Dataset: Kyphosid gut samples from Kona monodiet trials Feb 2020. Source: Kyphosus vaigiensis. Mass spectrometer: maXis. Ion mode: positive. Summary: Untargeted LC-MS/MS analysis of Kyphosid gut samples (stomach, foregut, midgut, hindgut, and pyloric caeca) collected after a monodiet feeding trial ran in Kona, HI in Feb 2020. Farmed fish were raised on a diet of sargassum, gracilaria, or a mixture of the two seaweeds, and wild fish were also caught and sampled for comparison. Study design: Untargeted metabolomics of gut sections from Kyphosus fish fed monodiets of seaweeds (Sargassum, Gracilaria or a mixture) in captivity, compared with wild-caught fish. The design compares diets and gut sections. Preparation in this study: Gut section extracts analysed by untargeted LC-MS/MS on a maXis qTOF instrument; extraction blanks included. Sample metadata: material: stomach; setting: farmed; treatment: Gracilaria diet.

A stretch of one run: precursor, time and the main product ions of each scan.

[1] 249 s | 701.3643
86.0871: 33 | 120.0583: 30 | 129.0960: 39 | 201.1196: 25 | 202.0790: 37 | 214.1155: 32 | 230.0741: 100 | 359.1192: 60 | 469.3138: 24 | 488.1613: 50

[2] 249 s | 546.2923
86.0869: 56 | 120.0733: 38 | 130.0588: 26 | 159.0866: 26 | 185.1609: 100 | 188.0662: 61 | 205.0934: 39 | 213.1565: 59 | 270.1212: 45 | 316.1285: 98

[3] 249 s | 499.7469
86.0871: 100 | 110.0628: 33 | 120.0734: 81 | 129.0959: 50 | 136.0701: 57 | 159.0720: 33 | 173.1240: 44 | 201.1199: 79 | 229.1507: 41 | 272.1602: 20

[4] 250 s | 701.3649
86.0870: 29 | 120.0586: 33 | 129.0958: 47 | 184.0674: 27 | 202.0786: 46 | 214.1153: 30 | 230.0745: 100 | 243.1411: 27 | 359.1193: 62 | 488.1622: 53

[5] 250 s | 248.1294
88.9961: 10 | 97.0922: 5 | 109.0932: 12 | 122.0197: 4 | 127.1053: 10 | 159.0784: 100 | 160.0817: 10 | 161.0758: 4

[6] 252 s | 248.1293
76.0114: 7 | 88.9965: 17 | 97.0918: 5 | 109.0929: 16 | 110.0627: 4 | 122.0200: 6 | 127.1048: 7 | 159.0789: 100 | 160.0811: 9 | 161.0763: 5

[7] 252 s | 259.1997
84.0706: 11 | 86.0871: 100 | 87.0907: 10 | 110.0625: 9 | 121.0764: 4 | 127.0265: 5 | 146.1126: 39 | 148.1043: 5 | 199.1767: 5 | 202.0664: 4

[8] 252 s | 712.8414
86.0867: 91 | 120.0740: 75 | 129.0959: 83 | 185.0880: 70 | 280.1639: 86 | 298.1740: 96 | 369.2491: 37 | 397.2456: 64 | 418.2299: 57 | 472.2776: 100

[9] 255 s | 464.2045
86.0869: 15 | 104.0990: 16 | 110.0635: 4 | 120.0744: 15 | 124.9946: 8 | 129.0954: 9 | 177.0287: 4 | 184.0693: 100 | 185.0724: 5 | 464.2043: 4

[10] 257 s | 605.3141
86.0873: 36 | 120.0740: 32 | 129.0954: 20 | 136.0686: 20 | 173.1241: 100 | 184.0686: 52 | 197.1246: 16 | 201.1196: 36 | 215.1356: 17 | 243.1315: 22

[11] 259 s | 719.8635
86.0866: 19 | 120.0742: 25 | 141.0971: 16 | 221.1253: 100 | 222.1287: 20 | 249.1207: 48 | 276.1656: 51 | 298.1396: 19 | 378.1647: 20 | 531.2841: 17

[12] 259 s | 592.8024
86.0867: 92 | 120.0739: 78 | 129.0956: 41 | 155.0771: 38 | 159.0869: 63 | 184.0700: 77 | 201.1202: 73 | 215.1358: 50 | 229.1509: 100 | 284.1230: 64

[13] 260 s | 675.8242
136.0695: 14 | 157.1282: 14 | 185.1241: 8 | 185.1615: 13 | 205.0936: 9 | 213.1567: 15 | 244.1631: 10 | 302.1488: 100 | 303.1514: 15 | 465.2126: 18

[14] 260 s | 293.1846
84.0712: 6 | 86.0868: 17 | 103.0455: 11 | 120.0737: 100 | 121.0778: 4 | 127.0260: 4 | 129.0958: 4 | 146.0912: 5 | 146.1125: 5

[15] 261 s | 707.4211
120.0734: 100 | 169.1288: 41 | 171.1446: 36 | 197.1260: 59 | 199.1412: 66 | 211.1413: 72 | 265.1520: 44 | 310.2120: 90 | 360.1556: 35 | 491.2498: 41

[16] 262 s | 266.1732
110.0642: 18 | 120.0743: 13 | 121.0447: 12 | 122.0523: 14 | 122.0908: 16 | 132.0736: 25 | 148.0704: 9 | 149.0780: 100 | 150.0857: 92 | 248.1607: 17

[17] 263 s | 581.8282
86.0867: 69 | 120.0735: 100 | 129.0949: 51 | 136.0691: 34 | 185.0912: 29 | 197.1236: 21 | 215.1351: 25 | 229.1520: 71 | 233.1632: 41 | 243.1319: 20

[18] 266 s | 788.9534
86.0881: 18 | 136.0699: 34 | 169.1287: 71 | 197.1250: 100 | 249.1580: 36 | 270.1092: 18 | 277.1527: 26 | 310.2115: 66 | 650.8795: 37 | 651.3810: 22

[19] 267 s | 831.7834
86.0866: 45 | 147.0709: 52 | 169.1283: 55 | 197.1246: 100 | 212.0998: 76 | 223.1049: 81 | 251.1003: 98 | 260.1575: 48 | 310.2106: 59 | 471.2554: 88

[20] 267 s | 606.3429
86.0874: 14 | 104.0988: 26 | 120.0738: 10 | 136.0691: 11 | 159.0841: 8 | 184.0691: 100 | 201.1194: 9 | 217.0786: 9 | 229.1154: 10 | 229.1516: 10

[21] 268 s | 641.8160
86.0872: 100 | 120.0734: 62 | 129.0952: 39 | 169.0928: 40 | 184.0697: 52 | 217.0787: 38 | 221.1242: 53 | 235.0899: 35 | 249.1198: 37 | 298.1383: 59

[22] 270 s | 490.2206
86.0870: 18 | 104.0986: 18 | 110.0648: 5 | 120.0730: 10 | 124.9928: 5 | 129.0953: 5 | 184.0689: 100 | 185.1611: 7 | 433.1618: 6 | 490.2169: 7

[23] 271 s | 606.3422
86.0872: 27 | 104.0986: 26 | 129.0955: 13 | 173.0863: 14 | 184.0689: 100 | 215.1361: 14 | 229.1169: 15 | 229.1510: 25 | 263.1381: 17 | 300.1545: 14

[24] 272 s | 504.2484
86.0872: 69 | 120.0727: 56 | 129.0957: 44 | 136.0697: 22 | 162.0166: 81 | 177.0297: 31 | 179.0433: 100 | 201.1207: 22 | 233.0555: 45 | 308.0906: 44

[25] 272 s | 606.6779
86.0866: 23 | 104.0989: 28 | 120.0733: 15 | 136.0689: 10 | 184.0691: 100 | 185.0719: 10 | 201.0837: 14 | 229.1157: 12 | 229.1521: 13 | 263.1356: 20

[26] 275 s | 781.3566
150.0528: 33 | 172.0563: 47 | 207.0766: 32 | 245.0740: 89 | 287.0860: 72 | 416.1305: 100 | 417.1314: 26 | 529.2141: 60 | 600.2507: 48 | 671.2873: 37

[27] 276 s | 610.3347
86.0868: 12 | 104.0986: 32 | 120.0732: 6 | 129.0964: 8 | 184.0690: 100 | 185.0747: 7 | 431.2406: 16 | 555.2338: 34 | 592.3258: 8 | 610.3354: 17

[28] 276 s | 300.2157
84.0724: 4 | 85.0189: 100 | 86.0221: 3 | 120.0727: 4 | 144.0957: 12 | 241.1416: 8 | 300.2147: 17

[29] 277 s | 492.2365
86.0872: 8 | 104.0987: 25 | 124.9924: 8 | 159.0870: 8 | 184.0692: 100 | 185.0722: 7 | 291.1585: 3 | 474.2266: 5 | 492.2361: 13

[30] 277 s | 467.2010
84.0351: 46 | 86.0868: 36 | 110.0631: 34 | 120.0736: 31 | 129.0945: 30 | 130.0436: 100 | 145.0546: 54 | 162.0170: 58 | 179.0428: 53 | 233.0586: 38

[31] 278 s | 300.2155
84.0708: 17 | 85.0185: 100 | 86.0864: 8 | 104.0998: 6 | 110.0630: 9 | 129.0961: 9 | 144.0932: 7 | 175.1148: 6 | 241.1402: 10 | 300.2111: 15

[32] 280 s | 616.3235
86.0869: 22 | 104.0990: 39 | 184.0689: 79 | 431.2386: 20 | 433.2549: 30 | 540.0110: 15 | 555.2327: 57 | 557.2477: 100 | 558.2517: 30 | 616.3209: 24

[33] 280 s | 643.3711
86.0860: 33 | 145.0550: 46 | 162.0164: 44 | 179.0436: 100 | 211.1421: 27 | 299.1984: 30 | 308.0885: 46 | 310.2109: 26 | 315.1947: 37 | 317.2101: 32

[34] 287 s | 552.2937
86.0870: 22 | 104.0982: 36 | 129.0955: 15 | 184.0689: 100 | 213.1101: 16 | 253.1409: 29 | 283.2027: 15 | 375.2537: 19 | 377.2295: 20 | 552.2917: 26

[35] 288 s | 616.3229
86.0870: 6 | 104.0989: 34 | 184.0690: 100 | 433.2511: 10 | 555.2310: 5 | 557.2484: 38 | 558.2505: 12 | 600.3262: 6 | 602.3450: 6 | 616.3210: 7

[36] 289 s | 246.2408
88.0664: 12 | 102.0822: 7 | 106.0570: 4 | 106.0779: 16 | 134.0889: 14 | 179.0898: 2 | 184.2046: 2 | 202.2119: 5 | 228.2293: 21 | 246.2401: 100

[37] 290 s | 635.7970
104.0986: 11 | 120.0739: 28 | 184.0688: 42 | 217.1346: 16 | 235.1046: 12 | 245.1315: 12 | 247.1086: 100 | 248.1118: 13 | 258.1060: 13 | 360.1599: 19

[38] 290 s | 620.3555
104.0985: 31 | 184.0692: 100 | 393.9708: 12 | 455.9872: 11 | 475.9950: 11 | 477.9895: 19 | 540.0051: 51 | 558.0153: 19 | 602.3448: 10 | 620.3544: 14

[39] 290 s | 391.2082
84.0352: 9 | 84.0725: 8 | 86.0866: 7 | 120.0755: 8 | 129.0967: 9 | 184.0668: 5 | 375.2148: 5 | 389.1911: 17 | 389.2512: 26 | 391.2095: 100

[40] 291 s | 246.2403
84.0702: 4 | 88.0680: 13 | 105.0497: 5 | 106.0566: 6 | 106.0783: 14 | 110.0621: 5 | 134.0908: 13 | 202.2130: 7 | 228.2276: 19 | 246.2404: 100

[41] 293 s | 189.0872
91.0458: 18 | 105.0248: 16 | 105.0619: 19 | 107.0411: 33 | 115.0470: 19 | 117.0628: 11 | 128.0548: 20 | 135.0865: 12 | 163.0821: 100 | 171.0749: 9

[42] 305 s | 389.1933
110.0650: 14 | 120.0718: 16 | 129.0950: 32 | 184.0665: 14 | 195.0603: 22 | 263.0898: 18 | 373.1982: 29 | 389.1934: 100

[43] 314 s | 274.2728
84.0722: 1 | 88.0664: 7 | 102.0827: 4 | 106.0784: 7 | 212.2344: 1 | 230.2434: 4 | 241.2289: 1 | 256.2618: 18 | 257.2673: 3 | 274.2723: 100

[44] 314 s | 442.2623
105.0624: 24 | 119.0788: 33 | 121.0940: 24 | 122.0201: 21 | 131.0789: 22 | 132.0045: 59 | 133.0945: 24 | 145.0957: 47 | 286.1096: 100 | 303.2304: 28

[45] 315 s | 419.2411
110.0630: 12 | 120.0758: 8 | 129.0953: 5 | 175.1136: 7 | 223.1515: 5 | 401.2338: 5 | 417.2242: 59 | 419.2400: 100

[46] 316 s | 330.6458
88.0301: 82 | 98.9761: 83 | 104.9596: 87 | 122.9714: 57 | 247.1012: 51 | 261.1166: 60 | 275.1335: 85 | 289.1486: 69 | 303.1650: 100 | 317.1814: 99

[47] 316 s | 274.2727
88.0671: 9 | 89.0713: 1 | 102.0834: 3 | 106.0785: 10 | 212.2358: 2 | 230.2451: 5 | 241.2366: 1 | 256.2620: 17 | 257.2611: 3 | 274.2724: 100

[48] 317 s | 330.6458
88.0302: 81 | 98.9759: 99 | 104.9596: 88 | 122.9716: 51 | 233.0857: 51 | 261.1178: 73 | 275.1337: 92 | 289.1482: 82 | 303.1657: 100 | 317.1798: 94

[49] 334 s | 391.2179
81.0607: 3 | 102.9450: 5 | 104.9595: 7 | 122.9727: 10 | 129.0619: 3 | 355.2610: 3 | 373.2098: 24 | 375.2145: 3 | 389.2288: 6 | 391.2178: 100

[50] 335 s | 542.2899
104.0987: 15 | 131.0783: 8 | 184.0689: 100 | 185.0725: 7 | 309.2206: 7 | 383.2563: 11 | 385.2722: 8 | 461.2064: 7 | 479.2173: 38 | 480.2205: 9

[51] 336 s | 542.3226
86.0881: 7 | 104.0986: 23 | 129.0609: 6 | 131.0791: 7 | 143.0802: 6 | 184.0692: 100 | 385.2732: 19 | 479.2184: 20 | 480.2198: 6 | 542.3262: 16

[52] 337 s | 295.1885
81.0600: 10 | 109.0560: 12 | 111.0363: 4 | 137.0535: 100 | 138.0568: 7 | 147.1129: 6 | 151.0689: 6 | 157.0948: 4 | 161.0915: 4 | 175.1071: 5

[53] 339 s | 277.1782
79.0453: 4 | 81.0609: 14 | 107.0768: 6 | 109.0567: 15 | 111.0351: 6 | 125.0526: 10 | 137.0531: 100 | 138.0567: 9 | 161.0898: 5 | 275.2764: 5

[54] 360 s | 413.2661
112.0797: 6 | 115.0785: 7 | 116.0626: 9 | 119.0782: 33 | 120.0802: 5 | 135.0735: 5 | 158.0871: 19 | 175.1138: 9 | 354.3013: 4 | 413.2660: 100

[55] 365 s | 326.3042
81.0597: 4 | 95.0754: 8 | 97.0916: 5 | 143.0794: 5 | 278.2826: 45 | 279.2860: 7 | 290.2823: 35 | 291.2869: 7 | 308.2934: 100 | 309.2966: 18

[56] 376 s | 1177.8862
339.2676: 3 | 357.2785: 100 | 358.2818: 25 | 359.2849: 3 | 375.2890: 11

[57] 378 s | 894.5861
104.0985: 12 | 361.2736: 82 | 362.2768: 19 | 445.2347: 9 | 484.2822: 21 | 502.2929: 100 | 503.2965: 29 | 504.3043: 31 | 507.2483: 23 | 566.3214: 33

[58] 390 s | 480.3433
86.0866: 11 | 104.0991: 85 | 124.9928: 25 | 184.0691: 75 | 308.2967: 6 | 339.2888: 100 | 340.2915: 18 | 434.2356: 10 | 478.3282: 10 | 480.3441: 31

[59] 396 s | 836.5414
104.0989: 22 | 459.2486: 54 | 460.2520: 12 | 516.3423: 4 | 518.3220: 100 | 519.3252: 28 | 520.3275: 4

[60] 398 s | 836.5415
104.0989: 21 | 457.2689: 4 | 459.2484: 53 | 460.2522: 11 | 516.3431: 7 | 518.3220: 100 | 519.3250: 29 | 520.2654: 4 | 520.3276: 4

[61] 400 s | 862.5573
104.0989: 21 | 485.2643: 54 | 486.2679: 13 | 544.3379: 100 | 545.3410: 29 | 546.3443: 5

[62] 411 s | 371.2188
79.0425: 3 | 117.0635: 3 | 131.0797: 5 | 134.0891: 3 | 146.0914: 5 | 368.2567: 36 | 369.2613: 100 | 371.2183: 25

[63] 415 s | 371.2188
91.0465: 8 | 119.0771: 5 | 122.0914: 6 | 131.0774: 9 | 134.0927: 5 | 146.0910: 7 | 159.1112: 6 | 368.2564: 45 | 369.2625: 100 | 371.2184: 51

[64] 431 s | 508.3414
86.0868: 14 | 104.0988: 77 | 124.9931: 18 | 184.0693: 100 | 194.9991: 10 | 327.2902: 15 | 367.3210: 57 | 368.3245: 14 | 462.2684: 13 | 506.3627: 23

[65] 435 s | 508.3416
104.0986: 32 | 124.9308: 11 | 167.9747: 44 | 184.0693: 75 | 327.2885: 12 | 367.3191: 19 | 368.3240: 7 | 449.2386: 100 | 450.2419: 17 | 467.2498: 7

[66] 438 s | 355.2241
105.0597: 22 | 115.0498: 16 | 117.0618: 32 | 134.0890: 41 | 184.0696: 40 | 186.1256: 17 | 264.2703: 18 | 280.3015: 16 | 308.2946: 33 | 355.2222: 100

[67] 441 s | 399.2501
277.1358: 6 | 352.3552: 18 | 353.3653: 8 | 399.2489: 100

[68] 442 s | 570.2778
104.0991: 13 | 124.9301: 13 | 146.9756: 6 | 184.0692: 37 | 465.2343: 91 | 466.2393: 20 | 483.2458: 100 | 484.2493: 27 | 513.2935: 20 | 570.2774: 12

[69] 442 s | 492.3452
104.0992: 10 | 155.0045: 8 | 184.0690: 53 | 320.3309: 100 | 321.3338: 23 | 338.3413: 27 | 339.3444: 7 | 355.3196: 21 | 474.3323: 9 | 492.3427: 13

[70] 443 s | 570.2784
104.0988: 8 | 124.9311: 8 | 184.0679: 29 | 465.2347: 100 | 466.2381: 24 | 467.2463: 6 | 483.2458: 97 | 484.2500: 30 | 513.2912: 11 | 570.2778: 14

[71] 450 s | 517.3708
104.0982: 5 | 146.9751: 3 | 176.9880: 1 | 184.0697: 5 | 313.2728: 4 | 459.2485: 11 | 460.2523: 2 | 475.2812: 3 | 515.3458: 1 | 517.3714: 100

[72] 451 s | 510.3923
86.0870: 9 | 104.0987: 100 | 124.9929: 24 | 155.0041: 12 | 184.0693: 90 | 292.2982: 9 | 338.3052: 20 | 339.2904: 22 | 508.3754: 12 | 510.3925: 51

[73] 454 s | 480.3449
104.0996: 7 | 155.0045: 7 | 308.3296: 100 | 309.3333: 26 | 326.3415: 28 | 327.3465: 8 | 341.3050: 34 | 342.3093: 7 | 406.3077: 8 | 480.3494: 9

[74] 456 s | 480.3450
155.0049: 8 | 184.0687: 16 | 308.3308: 100 | 309.3335: 17 | 310.3069: 10 | 326.3421: 18 | 327.3418: 5 | 341.3037: 35 | 342.3148: 6 | 480.3509: 9

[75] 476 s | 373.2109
124.9923: 4 | 184.0695: 13 | 330.3126: 2 | 371.1745: 3 | 373.2109: 100

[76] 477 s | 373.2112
123.0707: 3 | 124.9921: 3 | 133.0938: 3 | 184.0689: 12 | 373.2117: 100

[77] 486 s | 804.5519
146.9758: 39 | 184.0693: 100 | 313.2715: 9 | 599.5027: 10 | 619.4717: 9 | 621.4863: 66 | 622.4894: 29 | 745.4761: 36 | 746.4796: 18 | 804.5522: 59

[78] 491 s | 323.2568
95.0758: 12 | 107.0774: 11 | 109.0561: 12 | 121.0925: 13 | 135.1101: 13 | 139.1050: 22 | 149.1267: 14 | 151.1059: 14 | 305.2466: 43 | 323.2559: 100

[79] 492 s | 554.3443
88.0305: 4 | 98.9758: 9 | 106.0414: 5 | 155.0047: 21 | 173.0151: 10 | 184.0684: 8 | 369.3366: 100 | 370.3392: 28 | 382.3304: 10 | 449.3004: 5

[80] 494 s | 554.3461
98.9762: 10 | 106.0413: 7 | 155.0057: 19 | 173.0177: 16 | 184.0699: 12 | 295.2996: 5 | 369.3360: 100 | 370.3380: 20 | 382.3314: 12 | 449.3057: 7

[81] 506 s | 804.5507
146.9760: 44 | 184.0690: 100 | 599.5034: 12 | 619.4686: 11 | 621.4851: 67 | 622.4888: 28 | 745.4778: 36 | 746.4826: 21 | 802.5353: 9 | 804.5521: 50

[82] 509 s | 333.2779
79.0448: 25 | 91.0456: 27 | 93.0611: 71 | 95.0764: 30 | 105.0622: 25 | 107.0777: 56 | 109.0935: 22 | 121.0937: 100 | 135.1107: 70 | 333.2772: 41

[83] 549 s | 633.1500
200.9481: 7 | 225.0623: 4 | 226.9490: 10 | 264.2688: 9 | 265.2704: 4 | 294.8656: 8 | 362.8571: 5 | 631.4322: 5 | 633.1492: 100

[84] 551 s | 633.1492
158.9590: 4 | 226.8742: 3 | 226.9498: 7 | 294.8659: 7 | 358.0675: 2 | 362.8543: 3 | 631.4456: 3 | 633.1490: 100

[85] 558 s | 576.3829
123.1069: 14 | 176.0641: 5 | 184.0686: 6 | 184.8863: 7 | 436.4221: 5 | 500.4449: 10 | 502.4600: 9 | 573.5305: 10 | 574.5428: 7 | 576.3858: 100

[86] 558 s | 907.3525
158.9591: 1 | 184.0681: 2 | 226.9470: 1 | 283.0171: 4 | 305.9778: 3 | 647.4904: 1 | 837.6850: 1 | 904.4855: 2 | 907.3503: 100

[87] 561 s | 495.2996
90.9677: 3 | 104.0997: 4 | 158.9608: 5 | 184.0708: 11 | 184.8840: 9 | 226.9473: 3 | 242.8472: 2 | 252.8754: 3 | 320.8669: 2 | 495.3011: 100

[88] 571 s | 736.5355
158.9590: 3 | 184.0691: 100 | 185.0723: 14 | 200.9468: 5 | 226.9501: 9 | 556.5101: 3 | 599.5028: 3 | 733.5500: 16 | 734.5617: 5 | 736.5341: 74

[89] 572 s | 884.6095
184.0703: 7 | 226.9507: 3 | 347.0932: 2 | 437.2047: 1 | 483.1883: 2 | 625.5187: 1 | 813.4722: 4 | 814.4617: 3 | 882.5959: 2 | 884.6070: 100

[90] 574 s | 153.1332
96.0722: 11 | 111.0857: 5 | 125.1018: 12 | 153.1330: 100

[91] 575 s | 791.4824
184.0695: 100 | 226.9478: 15 | 313.2731: 19 | 415.2222: 18 | 433.2329: 44 | 479.2133: 66 | 480.2213: 18 | 542.4905: 15 | 729.4839: 13 | 791.4838: 69

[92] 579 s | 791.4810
184.0692: 100 | 226.9477: 21 | 313.2714: 28 | 433.2318: 77 | 434.2331: 14 | 461.2080: 25 | 479.2176: 69 | 480.2191: 27 | 788.5461: 18 | 791.4844: 83

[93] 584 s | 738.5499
158.9569: 4 | 184.0696: 92 | 185.0697: 4 | 200.9458: 7 | 226.9500: 7 | 313.2743: 4 | 484.3258: 3 | 680.4966: 3 | 735.4706: 4 | 738.5501: 100

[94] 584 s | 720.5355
158.9613: 4 | 184.0690: 40 | 264.2690: 5 | 265.2734: 9 | 540.4732: 6 | 542.4921: 9 | 666.4860: 5 | 717.5175: 7 | 718.5283: 5 | 720.5420: 100

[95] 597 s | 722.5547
146.9752: 6 | 158.9598: 7 | 184.0697: 4 | 216.9192: 9 | 218.9167: 4 | 226.9494: 11 | 320.8658: 4 | 542.4908: 12 | 666.4804: 10 | 722.5533: 100

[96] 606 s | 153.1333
96.0738: 9 | 98.0732: 6 | 111.0843: 4 | 125.1012: 14 | 153.1329: 100

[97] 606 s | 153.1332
96.0728: 12 | 98.0758: 5 | 111.0840: 10 | 125.0985: 8 | 153.1331: 100

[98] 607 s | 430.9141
90.9671: 70 | 149.0890: 12 | 158.9577: 100 | 165.0854: 70 | 184.8853: 28 | 191.1010: 10 | 205.1205: 11 | 226.9488: 30 | 429.3317: 15 | 429.3706: 14

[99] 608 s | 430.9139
90.9672: 63 | 137.0914: 10 | 158.9587: 100 | 163.1071: 14 | 165.0859: 71 | 177.0876: 10 | 184.8861: 22 | 205.1182: 11 | 226.9483: 35 | 429.3318: 19

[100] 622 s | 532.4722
90.9676: 51 | 134.9973: 9 | 158.9589: 100 | 159.9633: 5 | 184.8833: 5 | 200.9483: 20 | 216.9189: 6 | 226.9491: 57 | 227.9538: 4 | 532.4702: 54

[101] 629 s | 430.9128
90.9676: 79 | 158.9587: 100 | 159.9630: 4 | 161.0109: 4 | 184.8846: 14 | 226.9480: 38 | 429.3232: 12

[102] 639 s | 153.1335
96.0729: 12 | 111.0853: 5 | 125.1010: 11 | 153.1341: 100

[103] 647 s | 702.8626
90.9678: 7 | 158.9589: 39 | 184.0687: 8 | 200.9469: 4 | 226.9493: 100 | 227.9497: 5 | 294.9372: 3 | 362.9268: 21 | 430.9136: 4

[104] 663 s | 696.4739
158.9585: 12 | 200.9489: 4 | 216.9205: 4 | 218.9178: 7 | 226.9491: 18 | 560.4993: 100 | 561.5019: 44 | 562.5065: 6

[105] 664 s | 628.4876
90.9676: 4 | 158.9577: 10 | 200.9477: 3 | 218.9150: 4 | 226.9492: 14 | 560.5010: 100 | 561.5024: 34 | 562.5014: 5 | 625.3039: 5

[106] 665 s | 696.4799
90.9681: 9 | 158.9583: 28 | 200.9499: 10 | 216.9198: 17 | 218.9153: 13 | 226.9481: 63 | 227.9523: 6 | 354.8905: 7 | 560.5012: 100 | 561.5014: 47

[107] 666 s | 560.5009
90.9661: 4 | 158.9587: 11 | 218.9161: 9 | 226.9487: 10 | 257.2241: 8 | 274.2502: 11 | 275.2535: 4 | 284.2930: 6 | 292.2629: 4 | 560.5021: 100

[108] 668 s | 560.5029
90.9670: 5 | 95.0761: 4 | 158.9599: 7 | 226.9494: 3 | 257.2238: 6 | 274.2518: 13 | 284.2917: 7 | 292.2588: 3 | 558.5243: 3 | 560.5018: 100

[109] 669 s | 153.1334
96.0711: 11 | 98.0747: 5 | 111.0841: 4 | 125.1012: 8 | 153.1332: 100

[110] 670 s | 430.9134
90.9675: 69 | 158.9590: 100 | 226.9479: 40

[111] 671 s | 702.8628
90.9669: 6 | 158.9592: 23 | 184.0684: 5 | 226.9492: 100 | 227.9514: 4 | 294.9393: 6 | 335.1801: 4 | 362.9250: 18 | 430.9097: 6

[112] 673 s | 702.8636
90.9672: 6 | 158.9594: 20 | 200.9498: 3 | 226.9487: 100 | 227.9551: 4 | 294.9394: 5 | 335.1809: 4 | 362.9261: 16 | 430.9123: 6 | 497.2624: 4

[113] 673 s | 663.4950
90.9678: 10 | 158.9589: 35 | 200.9459: 4 | 226.9490: 80 | 227.9550: 4 | 252.8751: 5 | 362.9286: 6 | 598.5174: 100 | 599.5193: 22 | 663.4946: 37

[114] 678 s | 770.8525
90.9680: 4 | 158.9594: 18 | 226.9491: 100 | 227.9526: 5 | 294.9368: 7 | 362.9259: 21 | 430.9123: 12 | 497.2660: 3 | 639.4945: 5

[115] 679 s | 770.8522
90.9671: 7 | 158.9584: 18 | 226.9491: 100 | 227.9532: 3 | 294.9390: 8 | 362.9267: 24 | 430.9144: 11 | 639.5013: 5

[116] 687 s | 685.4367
226.9498: 1 | 685.4366: 100

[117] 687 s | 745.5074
83.0509: 100 | 84.0557: 6 | 158.9600: 3 | 200.9503: 16 | 226.9474: 13 | 270.9761: 11 | 336.9273: 15 | 685.4354: 5

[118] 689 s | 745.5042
83.0509: 100 | 134.9958: 6 | 158.9590: 8 | 200.9490: 37 | 226.9487: 23 | 270.9748: 25 | 336.9266: 23 | 404.9143: 11 | 612.5396: 7 | 677.5050: 8
